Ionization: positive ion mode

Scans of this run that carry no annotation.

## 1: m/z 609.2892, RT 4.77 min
No.	m/e	Height
1	135.0797	141
2	145.1005	91
3	165.1192	91
4	179.0694	93
5	227.1234	120
6	264.1676	103
7	265.1380	96
8	269.1273	93
9	285.0247	110
10	321.1799	108
11	325.1497	105
12	331.1700	105
13	387.2332	160
14	388.2371	101
15	421.1921	120
16	589.3758	110
17	605.3727	98
18	606.3328	117
19	606.4088	249
20	607.3406	230
21	607.3854	204
22	609.2900	999

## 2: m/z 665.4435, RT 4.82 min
No.	m/e	Height
1	125.0990	29
2	151.1026	24
3	190.0891	27
4	203.1045	21
5	221.0604	24
6	227.1282	26
7	241.1424	36
8	262.1479	22
9	351.2144	30
10	364.1868	22
11	399.2853	23
12	415.2041	24
13	445.1830	23
14	453.3493	22
15	491.7594	24
16	629.3530	25
17	662.3477	31
18	662.5057	41
19	663.3409	76
20	663.4030	126
21	663.4719	23
22	665.4456	999

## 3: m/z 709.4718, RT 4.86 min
No.	m/e	Height
1	125.1018	30
2	127.0749	66
3	144.1076	29
4	153.0855	28
5	181.0471	35
6	184.0746	37
7	218.1276	33
8	227.1289	43
9	227.1660	31
10	317.1185	33
11	334.1597	31
12	358.0991	33
13	363.0401	31
14	385.1919	31
15	397.2162	33
16	425.2607	47
17	706.3530	30
18	706.4516	45
19	707.3488	133
20	707.3992	80
21	707.4689	39
22	709.4721	999

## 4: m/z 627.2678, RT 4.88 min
No.	m/e	Height
1	167.1077	78
2	209.0484	149
3	213.1120	142
4	227.0557	224
5	245.0661	205
6	263.0770	129
7	287.9022	80
8	325.1212	81
9	333.1959	76
10	439.1663	190
11	453.1815	169
12	457.1684	121
13	611.3348	96
14	623.4322	139
15	624.0355	597
16	624.2933	85
17	624.3640	157
18	624.4285	278
19	625.0298	119
20	625.3340	333
21	625.4094	108
22	627.2719	999

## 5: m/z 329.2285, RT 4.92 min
No.	m/e	Height
1	79.0543	61
2	91.0512	71
3	121.1017	76
4	123.0893	61
5	137.1372	68
6	175.0361	61
7	177.1279	61
8	191.1431	64
9	193.1198	64
10	201.1467	90
11	218.1230	76
12	245.0803	71
13	247.1233	73
14	248.2079	66
15	251.1350	64
16	271.1876	66
17	275.1897	110
18	284.1315	81
19	306.1324	64
20	312.2279	71
21	327.1906	64
22	329.2271	999

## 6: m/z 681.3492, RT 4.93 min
No.	m/e	Height
1	143.1026	196
2	150.0746	115
3	163.0777	125
4	193.1181	149
5	197.1444	112
6	235.1340	166
7	301.0927	122
8	331.2328	163
9	334.2068	156
10	389.1914	169
11	409.2217	129
12	440.7220	125
13	442.2538	135
14	471.2599	142
15	493.2343	119
16	495.2353	115
17	643.4083	135
18	678.3672	274
19	678.4299	240
20	679.3358	921
21	679.4174	789
22	681.3482	999

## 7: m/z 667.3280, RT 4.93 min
No.	m/e	Height
1	127.1093	137
2	162.0930	103
3	184.0727	196
4	215.1412	143
5	249.1470	171
6	267.1168	118
7	288.0654	103
8	309.1744	143
9	493.2358	106
10	619.3862	125
11	633.4080	103
12	650.3583	190
13	650.9375	103
14	652.3577	106
15	660.8619	121
16	663.4466	196
17	664.3694	134
18	664.4291	501
19	665.3295	330
20	665.3760	395
21	665.4454	706
22	667.3343	999

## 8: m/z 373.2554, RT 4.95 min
No.	m/e	Height
1	131.0855	59
2	137.0987	61
3	140.0816	66
4	163.1106	106
5	171.1028	75
6	175.0788	61
7	195.1270	63
8	203.0358	75
9	211.0959	70
10	218.2021	106
11	302.8278	63
12	309.2414	63
13	310.6837	84
14	317.2088	59
15	319.2709	88
16	320.1937	75
17	333.1415	75
18	335.2040	59
19	371.1856	129
20	371.2525	140
21	371.3061	68
22	373.2522	999

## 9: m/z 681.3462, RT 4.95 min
No.	m/e	Height
1	167.1102	87
2	175.1101	93
3	184.0697	101
4	191.1066	90
5	212.0916	201
6	227.1299	114
7	252.1416	122
8	305.2032	103
9	365.2310	90
10	369.2141	87
11	403.2090	103
12	447.2592	114
13	495.2872	127
14	645.3927	119
15	677.3869	114
16	678.3127	98
17	678.3734	239
18	678.4101	140
19	678.4413	119
20	679.3372	241
21	679.4236	716
22	681.3491	999

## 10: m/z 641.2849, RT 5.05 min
No.	m/e	Height
1	123.0795	83
2	199.0653	83
3	201.1237	97
4	209.1151	118
5	213.1121	172
6	227.0588	92
7	227.1245	491
8	242.9962	92
9	245.0704	572
10	246.0698	128
11	282.1205	113
12	381.1967	106
13	383.2051	142
14	453.1764	283
15	453.2520	87
16	469.2261	106
17	471.1818	165
18	638.3695	172
19	638.4228	120
20	639.2892	94
21	639.3396	574
22	641.2876	999

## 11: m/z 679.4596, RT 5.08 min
No.	m/e	Height
1	125.0965	15
2	167.1083	16
3	177.0510	14
4	184.0699	25
5	208.0974	16
6	227.1255	14
7	267.1072	13
8	281.1967	13
9	336.2200	14
10	365.1971	16
11	367.2276	15
12	433.2429	14
13	453.2482	31
14	491.2200	14
15	640.2814	14
16	641.2367	13
17	660.3811	22
18	676.3870	14
19	676.5172	18
20	677.3128	28
21	677.3935	37
22	679.4603	999

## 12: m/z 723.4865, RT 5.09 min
No.	m/e	Height
1	126.0972	13
2	133.1015	20
3	184.0720	43
4	191.1104	14
5	271.1173	15
6	307.1436	13
7	307.2111	17
8	331.1349	15
9	335.2178	13
10	349.1347	19
11	363.2018	13
12	373.2181	28
13	378.1990	15
14	409.2167	23
15	438.2490	15
16	519.2708	15
17	669.4193	19
18	720.4370	39
19	721.3446	21
20	721.3812	47
21	721.4404	35
22	723.4883	999

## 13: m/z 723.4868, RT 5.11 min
No.	m/e	Height
1	143.0965	12
2	145.0514	14
3	165.0897	14
4	184.0719	47
5	191.1429	12
6	218.1515	16
7	225.1119	12
8	274.1890	12
9	279.2359	12
10	302.1758	12
11	303.1508	12
12	307.1434	12
13	393.2253	19
14	402.2207	12
15	554.3190	12
16	569.7433	12
17	703.4692	14
18	707.3840	19
19	720.4022	28
20	721.3466	12
21	721.4329	40
22	723.4872	999

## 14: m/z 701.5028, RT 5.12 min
No.	m/e	Height
1	95.0824	173
2	104.0764	162
3	115.0823	190
4	117.0894	999
5	161.1167	197
6	173.0950	138
7	175.1320	709
8	184.0687	200
9	233.1781	408
10	291.2154	228
11	335.2172	273
12	346.1767	149
13	349.2485	135
14	363.1313	138
15	407.2999	162
16	417.2206	131
17	453.7452	128
18	698.3180	190
19	698.3719	211
20	699.3174	194
21	699.3774	308
22	699.4223	277

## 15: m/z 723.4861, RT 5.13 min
No.	m/e	Height
1	123.0422	18
2	151.0953	16
3	184.0736	47
4	203.1457	15
5	213.1149	23
6	233.1107	18
7	243.1003	26
8	316.0976	19
9	363.2627	17
10	392.1401	16
11	398.2326	19
12	400.2796	16
13	411.3509	16
14	534.3333	24
15	551.3257	20
16	707.3564	22
17	720.4233	24
18	721.3481	24
19	721.3911	28
20	721.4268	39
21	721.5569	19
22	723.4854	999

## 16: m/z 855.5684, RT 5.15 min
No.	m/e	Height
1	125.0927	135
2	163.0756	91
3	165.0886	115
4	218.1010	103
5	231.0546	103
6	251.1199	100
7	252.1902	115
8	316.2817	127
9	345.1888	113
10	346.2151	86
11	375.2097	83
12	385.2331	83
13	415.1487	83
14	432.2306	86
15	535.7801	81
16	539.2933	100
17	754.3231	86
18	834.6005	78
19	851.4657	193
20	853.4651	375
21	853.5728	132
22	855.5656	999

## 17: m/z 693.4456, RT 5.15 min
No.	m/e	Height
1	126.0591	83
2	141.0895	95
3	169.0968	89
4	184.0737	110
5	191.0697	83
6	227.1294	189
7	335.1557	91
8	383.2403	174
9	481.7716	102
10	503.3032	85
11	509.2001	85
12	603.4138	95
13	621.4149	137
14	622.4171	85
15	635.4001	114
16	673.4302	102
17	675.4263	118
18	690.3674	168
19	690.4712	112
20	691.3863	238
21	691.4562	131
22	693.4406	999

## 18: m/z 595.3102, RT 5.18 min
No.	m/e	Height
1	81.0717	54
2	137.0976	62
3	181.0765	105
4	185.1201	63
5	211.1365	70
6	227.1234	63
7	267.1586	53
8	271.1491	54
9	331.2013	65
10	359.2159	70
11	385.2265	57
12	387.1921	71
13	395.3028	59
14	407.2028	124
15	412.3315	99
16	421.2208	91
17	473.7601	65
18	592.3213	158
19	592.3705	170
20	593.3265	223
21	593.3777	195
22	595.3066	999

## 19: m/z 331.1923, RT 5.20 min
No.	m/e	Height
1	97.1005	82
2	106.0485	79
3	122.1015	76
4	133.0955	89
5	135.1064	89
6	137.0935	86
7	151.1518	76
8	156.1754	114
9	165.0585	133
10	229.1298	82
11	245.1137	108
12	258.2254	92
13	279.2243	98
14	284.0617	82
15	295.2093	124
16	295.2388	136
17	309.6662	98
18	312.1768	86
19	315.0856	98
20	329.1724	184
21	329.2019	149
22	331.1893	999

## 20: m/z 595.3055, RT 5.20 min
No.	m/e	Height
1	161.0959	44
2	189.1093	36
3	207.1297	38
4	211.0959	51
5	221.1354	32
6	269.1322	41
7	285.2261	38
8	293.1773	46
9	329.2024	36
10	342.2129	33
11	385.2225	33
12	407.2019	57
13	421.2136	43
14	437.2126	73
15	575.2842	39
16	575.3330	56
17	592.3198	125
18	592.3666	80
19	593.2532	35
20	593.3241	133
21	593.3631	103
22	595.3102	999

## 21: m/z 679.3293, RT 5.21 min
No.	m/e	Height
1	137.0967	135
2	149.1350	88
3	153.0895	142
4	161.0950	91
5	184.0692	329
6	227.1253	119
7	247.1703	135
8	263.1960	117
9	309.1545	101
10	340.1990	93
11	349.1929	111
12	388.2247	88
13	410.2409	140
14	418.2017	114
15	437.2019	91
16	641.3685	137
17	676.3688	124
18	676.4376	137
19	677.3223	230
20	677.3675	292
21	677.4472	787
22	679.3264	999

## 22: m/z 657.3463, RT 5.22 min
No.	m/e	Height
1	115.0743	303
2	117.0899	755
3	175.1325	797
4	189.1134	300
5	225.1067	188
6	227.1256	999
7	233.1795	342
8	291.2071	239
9	349.2575	210
10	397.2257	289
11	415.2296	609
12	416.2357	177
13	469.2470	839
14	470.2515	382
15	548.3176	205
16	621.3310	317
17	625.3686	354
18	639.3350	449
19	640.3438	180
20	655.3066	222
21	655.3472	314
22	655.3846	295

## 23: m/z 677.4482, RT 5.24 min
No.	m/e	Height
1	125.0966	55
2	187.0686	45
3	189.1174	45
4	211.0979	48
5	221.1573	53
6	227.0552	63
7	227.0996	46
8	227.1238	48
9	245.1364	41
10	253.1237	51
11	267.1749	41
12	397.2284	70
13	469.2491	41
14	483.3118	51
15	487.2547	47
16	491.2269	41
17	569.3718	64
18	621.3430	45
19	647.4711	43
20	661.4420	46
21	674.3549	64
22	677.4441	999

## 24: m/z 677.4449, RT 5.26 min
No.	m/e	Height
1	111.0819	27
2	133.0992	31
3	135.1188	46
4	174.1369	30
5	184.0649	36
6	249.1383	32
7	285.1799	49
8	320.1630	31
9	339.2040	30
10	354.2187	34
11	367.1844	27
12	395.1505	50
13	407.2478	30
14	427.2953	33
15	621.3950	31
16	639.3778	36
17	674.3467	28
18	674.4535	30
19	674.5143	35
20	675.3754	65
21	675.4035	71
22	677.4441	999

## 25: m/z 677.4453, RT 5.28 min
No.	m/e	Height
1	149.1269	38
2	167.1029	41
3	175.1111	35
4	184.0734	32
5	191.1062	37
6	227.1240	47
7	235.1249	31
8	387.1469	32
9	395.1539	58
10	411.2391	36
11	415.3409	35
12	467.3167	34
13	469.2181	30
14	469.2558	33
15	599.3571	41
16	638.3416	31
17	639.4469	34
18	640.4175	38
19	675.3378	65
20	675.3928	53
21	675.4547	35
22	677.4438	999

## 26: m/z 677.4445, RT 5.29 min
No.	m/e	Height
1	120.0816	36
2	126.0916	33
3	184.0689	31
4	210.1261	27
5	227.1316	46
6	228.1322	32
7	257.1393	30
8	285.1840	28
9	367.1444	27
10	391.2401	36
11	430.2676	34
12	438.2655	27
13	453.2452	40
14	465.2467	28
15	523.2805	30
16	638.4267	27
17	657.3776	30
18	659.3535	34
19	674.4182	36
20	674.4946	38
21	675.3815	57
22	677.4462	999

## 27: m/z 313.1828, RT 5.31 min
No.	m/e	Height
1	83.0846	246
2	91.0535	404
3	100.0859	212
4	134.0103	192
5	137.0528	192
6	137.0940	274
7	140.9991	205
8	169.1929	185
9	171.0092	198
10	175.1088	219
11	185.1278	185
12	225.0450	308
13	229.1438	301
14	277.2219	219
15	284.1729	185
16	293.2085	540
17	294.2228	280
18	294.2520	397
19	295.1705	280
20	295.2263	274
21	296.1021	198
22	313.1831	999

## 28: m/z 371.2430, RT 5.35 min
No.	m/e	Height
1	79.0551	54
2	95.0792	40
3	97.1001	66
4	107.0864	48
5	125.0970	127
6	127.1101	108
7	149.0392	45
8	167.0911	40
9	171.1004	92
10	189.1065	83
11	227.1319	54
12	237.1078	40
13	268.2637	41
14	286.1651	41
15	295.2361	52
16	329.6761	60
17	331.1805	45
18	353.2608	56
19	355.2545	56
20	365.1845	42
21	369.2206	62
22	371.2451	999

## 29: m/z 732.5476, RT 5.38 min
No.	m/e	Height
1	99.0786	106
2	117.0901	435
3	131.0696	341
4	175.1335	235
5	189.1084	127
6	227.1307	96
7	233.1744	161
8	234.1713	103
9	243.1278	84
10	277.2216	106
11	291.2158	108
12	349.2525	139
13	531.2850	118
14	541.3102	108
15	555.3580	91
16	711.4089	122
17	715.5324	161
18	716.5267	154
19	729.3746	170
20	729.4466	149
21	730.3484	86
22	732.5383	999

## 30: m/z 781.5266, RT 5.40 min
No.	m/e	Height
1	171.0781	18
2	171.0983	16
3	175.1257	21
4	184.0739	33
5	227.1043	15
6	301.1764	15
7	397.2065	18
8	419.2762	16
9	438.2224	15
10	439.2109	16
11	469.1953	16
12	469.2934	18
13	484.7919	16
14	495.3011	15
15	777.4387	28
16	777.5098	29
17	778.4676	27
18	778.5701	26
19	779.2474	16
20	779.3652	30
21	779.4211	48
22	781.5293	999

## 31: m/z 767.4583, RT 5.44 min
No.	m/e	Height
1	124.0381	60
2	139.0745	76
3	167.0881	60
4	193.1206	111
5	199.0994	92
6	209.1154	72
7	213.1117	76
8	227.1262	66
9	277.2215	94
10	281.1259	78
11	341.2654	101
12	370.2496	68
13	393.2300	64
14	409.2581	66
15	443.1973	121
16	443.3063	70
17	579.3510	154
18	747.4600	64
19	763.4330	115
20	764.5062	113
21	765.4273	371
22	767.4573	999

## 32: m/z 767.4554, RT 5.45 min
No.	m/e	Height
1	171.0986	114
2	181.1310	75
3	199.0913	73
4	214.0367	80
5	227.1357	146
6	353.2290	75
7	365.1548	80
8	368.1611	90
9	369.2339	97
10	379.1598	75
11	387.2623	83
12	399.1735	73
13	418.2320	97
14	437.2174	102
15	443.2073	87
16	491.3083	95
17	521.3569	80
18	543.7357	92
19	697.3694	100
20	731.4321	85
21	765.4416	319
22	767.4506	999

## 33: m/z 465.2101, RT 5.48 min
No.	m/e	Height
1	85.0636	48
2	95.0879	60
3	101.0696	50
4	147.1167	101
5	155.1051	62
6	236.1398	60
7	258.9980	46
8	385.2932	999
9	386.2983	132
10	401.1727	57
11	419.1768	84
12	429.3063	85
13	429.3529	56
14	431.2580	157
15	431.3175	48
16	437.1885	50
17	440.1541	76
18	442.2033	90
19	458.1651	51
20	462.3503	65
21	463.2628	59
22	463.3613	109

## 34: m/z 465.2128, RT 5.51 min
No.	m/e	Height
1	81.0316	37
2	137.0978	69
3	177.0840	31
4	181.1216	66
5	195.1118	34
6	200.1059	31
7	311.2652	31
8	385.2473	40
9	385.2924	999
10	386.2953	141
11	387.2330	35
12	391.1604	33
13	401.1715	31
14	403.1789	31
15	419.1736	145
16	424.1795	32
17	427.2822	50
18	442.1961	56
19	444.3535	45
20	449.3065	34
21	458.1637	39
22	460.1827	37

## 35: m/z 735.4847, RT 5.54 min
No.	m/e	Height
1	123.0764	32
2	145.0966	30
3	187.1169	32
4	215.1466	42
5	227.1248	28
6	257.1902	26
7	341.2717	121
8	362.2291	28
9	365.2346	41
10	385.2900	55
11	386.2973	32
12	419.1689	37
13	421.2158	99
14	439.1847	28
15	517.3207	32
16	709.3457	35
17	727.3617	27
18	732.4100	43
19	732.5360	54
20	733.3792	47
21	733.4335	44
22	735.4876	999

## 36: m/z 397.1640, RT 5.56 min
No.	m/e	Height
1	81.0682	70
2	89.0579	304
3	97.0744	74
4	119.0834	117
5	127.1022	64
6	133.0847	103
7	151.0942	248
8	189.1163	57
9	192.0765	176
10	213.1634	66
11	221.1518	107
12	284.0323	64
13	299.0577	308
14	300.0617	70
15	303.0925	62
16	316.1924	64
17	319.2837	683
18	329.0992	999
19	330.1024	72
20	395.2356	90
21	395.3116	109
22	397.1662	187

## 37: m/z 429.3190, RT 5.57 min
No.	m/e	Height
1	107.0851	147
2	117.0861	82
3	119.0813	95
4	133.1013	89
5	149.0904	89
6	163.1223	86
7	173.0936	79
8	199.1560	107
9	220.1079	86
10	233.1075	95
11	265.1711	92
12	269.2065	76
13	272.1110	89
14	277.2138	82
15	293.1962	76
16	367.1060	89
17	373.2343	113
18	411.2678	150
19	413.2972	89
20	413.3388	101
21	427.3094	150
22	429.3156	999

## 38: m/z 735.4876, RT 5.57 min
No.	m/e	Height
1	123.0819	34
2	123.1181	26
3	141.1247	21
4	163.1523	25
5	201.1270	26
6	213.1150	21
7	227.1231	24
8	260.2087	21
9	341.2586	52
10	371.1652	29
11	377.2486	23
12	385.3024	43
13	413.2143	28
14	419.1750	94
15	483.2693	24
16	516.2702	21
17	629.3831	30
18	696.4417	21
19	703.3983	36
20	710.3475	25
21	732.4219	25
22	735.4852	999

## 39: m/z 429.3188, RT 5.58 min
No.	m/e	Height
1	95.0863	110
2	109.0997	84
3	116.1085	103
4	117.0917	307
5	141.1260	97
6	146.1118	116
7	151.0711	139
8	175.1319	100
9	187.0611	94
10	211.0986	91
11	212.1359	84
12	227.1789	84
13	239.1378	87
14	247.0960	107
15	295.1982	97
16	353.3251	94
17	384.2433	103
18	410.2675	91
19	412.3242	91
20	413.2654	149
21	427.3039	110
22	429.3223	999

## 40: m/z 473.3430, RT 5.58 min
No.	m/e	Height
1	99.0414	95
2	117.0889	233
3	118.0937	135
4	121.0997	146
5	135.0780	148
6	135.1190	175
7	137.0562	90
8	147.0792	119
9	175.1341	329
10	183.1165	101
11	205.1423	93
12	233.1517	103
13	236.2190	114
14	255.2084	125
15	269.1821	122
16	361.2200	98
17	404.1952	103
18	435.3212	103
19	457.3402	111
20	459.3772	135
21	471.3416	321
22	473.3418	999

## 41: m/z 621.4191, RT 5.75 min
No.	m/e	Height
1	227.9247	88
2	243.9401	123
3	245.9369	198
4	246.9184	103
5	247.9294	150
6	269.9360	146
7	274.9333	87
8	287.9455	132
9	289.9427	152
10	290.9249	115
11	331.9531	146
12	351.9588	133
13	393.9708	222
14	413.9753	189
15	415.9675	114
16	455.9876	186
17	475.9938	180
18	477.9876	259
19	540.0045	550
20	558.0148	273
21	619.3126	202
22	621.4174	999

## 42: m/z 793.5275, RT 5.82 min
No.	m/e	Height
1	110.1207	22
2	124.9977	27
3	127.1078	28
4	158.1023	27
5	200.1554	25
6	213.1510	27
7	218.1639	31
8	251.1651	34
9	399.2358	44
10	421.3120	23
11	453.3316	35
12	469.7457	28
13	489.3697	25
14	529.4272	25
15	569.4146	23
16	693.4832	182
17	694.4548	41
18	695.4910	41
19	715.5200	31
20	790.9982	44
21	791.5087	29
22	793.5322	999

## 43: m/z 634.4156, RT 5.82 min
No.	m/e	Height
1	136.0735	69
2	142.0844	374
3	154.0852	634
4	155.0898	72
5	172.0959	88
6	177.1144	51
7	227.1217	72
8	295.2274	79
9	425.3514	75
10	436.3386	155
11	437.3363	48
12	454.3531	999
13	455.3559	203
14	456.3649	45
15	472.3652	225
16	556.4449	144
17	616.4025	72
18	631.3382	55
19	631.3839	47
20	631.4135	53
21	632.3568	50
22	632.4250	44

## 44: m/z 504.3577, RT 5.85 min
No.	m/e	Height
1	117.0899	390
2	151.1210	163
3	175.1358	208
4	213.1115	101
5	240.9984	109
6	258.9955	132
7	276.9985	120
8	342.3017	116
9	371.2495	114
10	397.1762	328
11	415.1807	419
12	416.1855	206
13	433.1927	999
14	434.1882	190
15	438.1987	128
16	451.2025	520
17	452.2124	107
18	456.2057	675
19	474.1931	109
20	474.2220	136
21	485.3415	122
22	501.3238	219

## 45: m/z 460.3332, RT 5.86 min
No.	m/e	Height
1	99.0770	82
2	109.0980	98
3	117.0884	431
4	123.0897	78
5	133.1018	86
6	147.1069	112
7	157.1036	106
8	159.1160	174
9	175.1313	286
10	204.1507	102
11	233.1776	114
12	258.9911	149
13	277.0100	108
14	388.1642	84
15	395.1725	90
16	397.1747	120
17	415.1838	219
18	425.2945	90
19	433.1923	999
20	434.1923	182
21	451.2018	192
22	453.2303	82

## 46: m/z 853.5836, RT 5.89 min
No.	m/e	Height
1	83.0842	11
2	102.0980	10
3	117.0913	9
4	177.1280	19
5	184.0725	13
6	187.0908	12
7	213.1114	12
8	319.2337	12
9	387.2389	11
10	448.2531	12
11	467.2368	11
12	511.3484	14
13	518.3537	10
14	772.4025	9
15	849.5250	12
16	849.6132	16
17	850.4647	14
18	850.5877	18
19	850.6268	15
20	851.4254	16
21	851.5665	13
22	853.5855	999

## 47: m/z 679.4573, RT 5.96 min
No.	m/e	Height
1	99.0798	37
2	147.1189	52
3	157.1006	45
4	163.0795	33
5	165.0931	35
6	195.0994	32
7	199.1475	33
8	293.2057	45
9	319.1885	35
10	341.2094	80
11	347.2219	34
12	359.2237	79
13	360.2302	50
14	385.1751	61
15	401.3163	35
16	659.4108	41
17	660.4092	46
18	675.3667	34
19	676.4821	49
20	677.4127	83
21	677.4498	80
22	679.4598	999

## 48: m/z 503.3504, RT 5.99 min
No.	m/e	Height
1	85.0992	44
2	89.0583	103
3	141.1621	25
4	177.1096	34
5	221.1544	32
6	240.9802	37
7	258.9906	55
8	311.2547	26
9	373.2163	33
10	395.2223	55
11	415.1828	192
12	416.1937	36
13	433.1966	202
14	434.1956	37
15	435.1889	29
16	451.2068	97
17	456.2057	54
18	457.2079	49
19	500.3197	33
20	501.3315	47
21	501.3754	45
22	503.3542	999

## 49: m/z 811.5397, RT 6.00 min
No.	m/e	Height
1	89.0593	10
2	155.0680	5
3	175.0976	8
4	189.1164	5
5	207.1001	8
6	213.1052	5
7	221.0867	6
8	259.1622	5
9	291.2075	5
10	574.3467	6
11	807.4282	6
12	807.5140	9
13	807.5824	46
14	808.5072	9
15	808.5843	26
16	809.4368	11
17	809.5482	14
18	811.5395	999

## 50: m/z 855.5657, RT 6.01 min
No.	m/e	Height
1	313.2760	20
2	851.5715	46
3	851.6092	39
4	852.5807	55
5	853.5849	553
6	855.5655	999

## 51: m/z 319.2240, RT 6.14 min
No.	m/e	Height
1	93.0595	41
2	139.1058	26
3	144.0054	26
4	151.0984	47
5	161.0948	31
6	181.0622	29
7	212.1352	57
8	216.1168	49
9	228.1587	25
10	255.0719	32
11	258.1472	41
12	259.2417	57
13	274.0305	29
14	279.2229	32
15	285.6913	48
16	287.8337	41
17	294.1721	38
18	296.6972	26
19	297.2154	61
20	301.2128	25
21	317.1959	31
22	319.2272	999

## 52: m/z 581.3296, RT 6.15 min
No.	m/e	Height
1	124.0779	24
2	135.1105	34
3	136.1166	22
4	167.0786	24
5	183.1171	24
6	193.1217	26
7	205.0991	22
8	211.0917	56
9	227.1299	28
10	240.2429	27
11	295.2481	24
12	371.2362	27
13	393.2254	156
14	420.3765	32
15	437.2169	28
16	438.2208	58
17	578.3541	92
18	578.8594	63
19	578.8971	65
20	579.2822	39
21	579.3464	95
22	581.3322	999

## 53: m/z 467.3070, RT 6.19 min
No.	m/e	Height
1	79.0664	24
2	108.0857	33
3	117.0898	72
4	137.1080	27
5	157.0984	33
6	166.1251	24
7	168.1054	39
8	175.1344	31
9	215.1422	26
10	233.1833	26
11	242.1695	23
12	271.1875	34
13	313.2020	27
14	372.2359	23
15	391.3426	54
16	429.3272	35
17	447.3047	31
18	463.2767	32
19	464.2969	130
20	464.8028	148
21	465.2967	89
22	467.3087	999

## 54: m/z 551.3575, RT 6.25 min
No.	m/e	Height
1	85.0993	15
2	89.0581	28
3	103.0665	12
4	103.0779	14
5	117.0923	17
6	141.0486	12
7	161.1158	14
8	171.0602	11
9	175.1315	13
10	177.1135	26
11	188.0646	11
12	199.0946	12
13	232.1242	16
14	253.1870	11
15	386.3453	17
16	403.2701	11
17	417.2362	11
18	465.2516	13
19	548.3389	21
20	549.2623	13
21	549.3676	59
22	551.3553	999

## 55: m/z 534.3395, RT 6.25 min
No.	m/e	Height
1	85.1014	62
2	86.1034	24
3	89.0586	131
4	124.0819	19
5	131.0691	19
6	133.0881	88
7	141.1610	24
8	155.0970	34
9	177.1116	55
10	199.1236	29
11	212.1176	19
12	395.7186	20
13	424.7516	19
14	435.3924	28
15	457.3460	215
16	458.3614	33
17	473.3518	26
18	515.3562	22
19	531.3350	159
20	531.8608	30
21	532.3345	76
22	534.3360	999

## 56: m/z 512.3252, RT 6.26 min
No.	m/e	Height
1	85.0983	67
2	89.0592	95
3	99.1155	34
4	131.0718	27
5	133.0871	43
6	141.1621	70
7	175.0968	19
8	177.1104	108
9	188.1022	21
10	199.1217	22
11	227.1255	20
12	239.1516	29
13	249.1469	20
14	254.1389	22
15	429.2883	22
16	435.3707	47
17	494.3622	20
18	509.2489	36
19	509.3184	156
20	509.8114	60
21	510.3281	75
22	512.3243	999

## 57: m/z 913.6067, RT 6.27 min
No.	m/e	Height
1	133.0853	16
2	227.1311	13
3	509.2497	13
4	515.2560	11
5	559.2874	12
6	909.5327	11
7	909.6106	91
8	910.6168	90
9	911.6282	339
10	913.6084	999

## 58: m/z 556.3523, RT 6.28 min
No.	m/e	Height
1	85.0990	18
2	87.0457	18
3	89.0580	73
4	124.0788	21
5	133.0845	102
6	144.0764	19
7	155.0984	22
8	177.1113	74
9	188.1007	39
10	199.1228	26
11	233.0670	17
12	251.0820	17
13	257.2560	18
14	294.2094	24
15	298.1664	20
16	479.3967	18
17	545.3556	35
18	545.8647	32
19	553.3450	83
20	553.8444	51
21	554.3823	90
22	556.3516	999

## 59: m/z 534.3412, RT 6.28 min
No.	m/e	Height
1	85.1004	22
2	89.0586	89
3	133.0851	105
4	134.0889	14
5	144.0749	27
6	155.0992	24
7	166.0892	38
8	177.1123	82
9	199.1245	26
10	210.1149	20
11	221.1373	24
12	254.1411	24
13	333.1887	18
14	439.2502	23
15	457.3495	61
16	458.3557	27
17	523.3464	32
18	523.8544	28
19	531.3368	75
20	531.8348	53
21	532.3554	72
22	534.3373	999

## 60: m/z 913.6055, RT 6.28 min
No.	m/e	Height
1	89.0563	7
2	133.0820	7
3	141.1620	7
4	177.1117	7
5	239.2335	9
6	369.2916	7
7	371.2477	9
8	413.3240	10
9	419.2611	7
10	450.2609	7
11	455.3000	8
12	471.2406	6
13	515.2599	9
14	557.8575	7
15	559.2641	6
16	619.3636	7
17	909.6146	169
18	910.5332	7
19	910.6215	119
20	911.5206	20
21	911.6216	178
22	913.6077	999

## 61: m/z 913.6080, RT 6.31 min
No.	m/e	Height
1	909.6160	80
2	910.6155	50
3	911.4932	5
4	911.6231	51
5	913.6080	999

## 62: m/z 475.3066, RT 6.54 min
No.	m/e	Height
1	85.1018	45
2	115.0745	42
3	117.0886	55
4	133.0833	44
5	473.3443	999
6	475.3073	508

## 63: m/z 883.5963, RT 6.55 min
No.	m/e	Height
1	167.1050	5
2	184.0753	5
3	321.2377	10
4	399.2590	6
5	505.3537	5
6	521.3721	5
7	682.4383	9
8	879.5535	12
9	879.6364	31
10	880.6184	22
11	881.5027	12
12	881.5978	45
13	883.5963	999
